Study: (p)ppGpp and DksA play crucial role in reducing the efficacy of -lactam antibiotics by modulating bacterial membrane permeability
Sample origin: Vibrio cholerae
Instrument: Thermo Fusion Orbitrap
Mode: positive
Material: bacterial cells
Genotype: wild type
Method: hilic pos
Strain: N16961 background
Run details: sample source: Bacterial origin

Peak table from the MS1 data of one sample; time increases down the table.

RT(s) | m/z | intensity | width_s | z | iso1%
353 | 542.0687 | 1.1e4 | 11 | - | -
353 | 316.7274 | 1.0e4 | 32 | - | -
353 | 246.9382 | 1.0e4 | 7 | - | -
353 | 273.9492 | 9.2e3 | 7 | - | -
353 | 279.1006 | 8.7e3 | 7 | - | -
353 | 144.9275 | 8.6e3 | 16 | - | -
353 | 320.2877 | 8.0e3 | 197 | - | -
353 | 250.8079 | 7.7e3 | 11 | - | -
353 | 107.0856 | 6.4e3 | 16 | - | -
355 | 261.1445 | 6.2e4 | 12 | - | -
355 | 223.1190 | 6.0e4 | 12 | - | -
355 | 275.1602 | 3.9e4 | 11 | - | -
355 | 824.1202 | 2.8e4 | 7 | - | -
355 | 235.9932 | 1.7e4 | 7 | - | -
355 | 200.1281 | 1.6e4 | 7 | - | -
355 | 250.1649 | 1.0e4 | 7 | - | -
355 | 188.0918 | 6.0e3 | 11 | - | -
357 | 786.1644 | 8.3e4 | 7 | 1 | 33
357 | 322.8291 | 7.8e4 | 9 | - | -
357 | 232.9225 | 7.0e4 | 9 | - | -
357 | 139.0979 | 5.9e4 | 9 | - | -
357 | 306.8551 | 5.1e4 | 9 | - | -
357 | 284.8732 | 4.8e4 | 9 | - | -
357 | 810.1331 | 3.8e4 | 9 | - | -
357 | 324.8266 | 3.7e4 | 9 | - | -
357 | 348.1766 | 2.7e4 | 12 | - | -
357 | 382.7851 | 2.5e4 | 7 | - | -
357 | 286.8706 | 2.4e4 | 7 | - | -
357 | 268.8993 | 2.0e4 | 7 | - | -
357 | 250.8946 | 1.9e4 | 9 | - | -
357 | 191.1025 | 1.6e4 | 12 | - | -
357 | 430.9232 | 1.6e4 | 7 | - | -
357 | 78.9558 | 1.6e4 | 25 | - | -
357 | 85.0762 | 1.4e4 | 11 | - | -
357 | 456.7176 | 1.4e4 | 7 | - | -
357 | 237.0039 | 1.3e4 | 7 | - | -
357 | 255.1339 | 1.2e4 | 7 | - | -
357 | 470.6943 | 1.1e4 | 7 | - | -
357 | 454.7202 | 1.1e4 | 7 | - | -
357 | 304.1504 | 1.0e4 | 12 | - | -
357 | 474.6892 | 8.6e3 | 7 | - | -
357 | 530.6503 | 8.4e3 | 7 | - | -
357 | 375.1876 | 8.3e3 | 9 | - | -
357 | 299.1005 | 7.4e3 | 7 | - | -
357 | 248.1856 | 6.8e3 | 16 | - | -
359 | 355.0115 | 9.2e4 | 11 | - | -
359 | 318.1660 | 7.9e4 | 11 | - | -
359 | 194.9666 | 7.8e4 | 7 | - | -
359 | 420.8739 | 6.2e4 | 5 | - | -
359 | 382.9180 | 5.5e4 | 5 | - | -
359 | 357.0084 | 4.9e4 | 11 | - | -
359 | 404.9000 | 4.2e4 | 5 | - | -
359 | 359.0072 | 4.0e4 | 9 | - | -
359 | 212.9387 | 3.6e4 | 7 | - | -
359 | 392.9674 | 3.6e4 | 7 | - | -
359 | 394.9644 | 1.9e4 | 7 | - | -
359 | 311.8921 | 1.3e4 | 7 | - | -
360 | 193.0819 | 7.2e4 | 7 | - | -
360 | 195.1128 | 2.9e4 | 7 | - | -
360 | 206.0668 | 2.0e4 | 294 | - | -
360 | 334.1610 | 2.0e4 | 11 | - | -
360 | 431.2139 | 1.1e4 | 9 | - | -
362 | 220.0816 | 9.3e4 | 9 | - | -
362 | 630.0709 | 8.0e4 | 7 | - | -
362 | 247.1289 | 7.4e4 | 9 | - | -
362 | 620.0170 | 6.3e4 | 7 | - | -
362 | 721.9564 | 5.4e4 | 7 | - | -
362 | 673.9470 | 4.2e4 | 7 | - | -
362 | 138.0550 | 4.2e4 | 11 | - | -
362 | 470.0474 | 3.7e4 | 11 | - | -
362 | 248.0765 | 3.5e4 | 7 | - | -
362 | 356.1219 | 3.5e4 | 9 | - | -
362 | 469.2770 | 3.4e4 | 16 | - | -
362 | 448.9351 | 3.3e4 | 9 | - | -
362 | 923.9625 | 2.9e4 | 11 | - | -
362 | 323.0639 | 2.8e4 | 12 | - | -
362 | 558.0634 | 2.8e4 | 16 | - | -
362 | 358.1976 | 2.4e4 | 7 | - | -
362 | 344.2657 | 2.2e4 | 50 | - | -
362 | 657.9730 | 2.2e4 | 9 | - | -
362 | 189.0870 | 2.0e4 | 7 | - | -
362 | 391.2845 | 1.8e4 | 78 | - | -
362 | 372.1168 | 1.6e4 | 5 | - | -
362 | 178.0355 | 1.6e4 | 197 | - | -
364 | 148.0826 | 9.3e4 | 9 | - | -
364 | 174.0873 | 9.1e4 | 25 | - | -
364 | 193.1183 | 8.3e4 | 7 | - | -
364 | 355.0515 | 7.2e4 | 9 | - | -
364 | 333.0607 | 7.0e4 | 9 | - | -
364 | 189.1234 | 6.9e4 | 9 | - | -
364 | 648.2722 | 6.3e4 | 7 | - | -
364 | 410.9795 | 4.9e4 | 9 | - | -
364 | 148.0965 | 4.7e4 | 7 | - | -
364 | 308.2432 | 4.5e4 | 310 | - | -
364 | 414.9894 | 4.3e4 | 7 | - | -
364 | 377.0335 | 4.2e4 | 7 | - | -
364 | 590.0895 | 3.6e4 | 11 | - | -
364 | 290.1347 | 3.2e4 | 7 | - | -
364 | 398.2036 | 3.0e4 | 7 | - | -
364 | 500.0581 | 2.9e4 | 9 | - | -
